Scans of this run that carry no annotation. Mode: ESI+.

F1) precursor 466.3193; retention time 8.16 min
85.1019 1
89.0577 2
133.0868 2
155.0998 1
177.1131 1
180.1364 3
197.1616 2
198.1609 1
210.1175 1
211.1792 1
310.3086 5
311.3133 2
329.1829 1
340.2041 1
463.4258 4
464.3515 1
464.4314 2
466.3194 100

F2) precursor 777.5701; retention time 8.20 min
773.6182 1
777.5704 100

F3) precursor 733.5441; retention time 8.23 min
731.4727 1
733.5436 100

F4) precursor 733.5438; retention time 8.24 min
731.4712 2
733.5435 100

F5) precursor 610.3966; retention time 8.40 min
97.1066 3
161.1185 4
208.1727 3
227.1678 3
227.1989 9
281.3002 4
320.1469 3
334.2088 3
371.0090 4
383.2384 4
423.3710 4
570.3160 3
606.4019 3
607.4454 6
607.5819 4
607.9196 11
608.4288 8
610.3959 100

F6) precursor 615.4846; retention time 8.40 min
89.0584 2
212.8891 2
228.8095 3
228.9151 3
245.9374 2
248.9187 2
288.9292 3
331.9471 3
411.3619 5
475.9904 3
539.9924 2
558.0156 5
611.9065 6
612.4034 6
612.4612 5
612.9066 9
613.4457 9
615.4803 100

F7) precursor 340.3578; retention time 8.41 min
88.0761 10
88.0953 3
111.1128 3
121.0607 2
123.1124 2
128.1129 2
149.1346 1
163.0734 1
187.0415 2
279.1928 1
296.2534 2
298.3044 2
338.2032 4
338.3416 2
340.3589 100

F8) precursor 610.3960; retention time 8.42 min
109.1025 10
133.0728 8
170.1090 9
183.1017 11
187.1021 9
215.1423 10
281.2945 14
282.2740 11
337.2970 10
359.1853 8
411.3672 16
551.3948 8
607.3790 17
607.4670 16
607.5912 20
608.4156 12
608.4695 15
610.3989 100

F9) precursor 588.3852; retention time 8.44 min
117.0859 5
143.1078 3
162.9154 3
171.1382 4
227.1972 5
281.2565 3
281.2961 4
288.9353 3
301.1910 3
310.3271 4
335.1839 3
427.3507 4
584.8900 3
585.4196 7
585.4784 3
586.0531 6
586.4049 4
588.3860 100

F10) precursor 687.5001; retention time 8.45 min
108.0458 2
130.1030 3
151.1011 3
155.0763 3
172.1216 3
175.1338 2
196.1338 2
302.1655 2
355.0766 4
374.1072 2
559.3936 2
683.9753 2
684.3182 3
684.4525 3
684.5100 4
685.4875 71
685.7933 2
687.4996 100

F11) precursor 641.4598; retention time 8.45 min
108.0857 2
127.1104 2
137.1048 2
224.8035 2
282.2721 2
309.1652 2
331.2651 2
339.3277 2
361.2175 2
372.2563 2
455.2425 2
472.3902 2
588.0371 1
638.5225 3
638.9443 3
639.4678 8
639.5864 2
641.4604 100

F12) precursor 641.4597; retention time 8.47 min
79.0435 1
105.0323 1
108.0872 1
177.1133 1
233.0753 1
246.1584 1
311.2988 1
339.3241 1
368.3171 2
390.3380 3
430.7883 1
480.4442 1
604.4697 1
638.5164 3
639.0736 1
639.3655 1
639.4564 4
641.4594 100
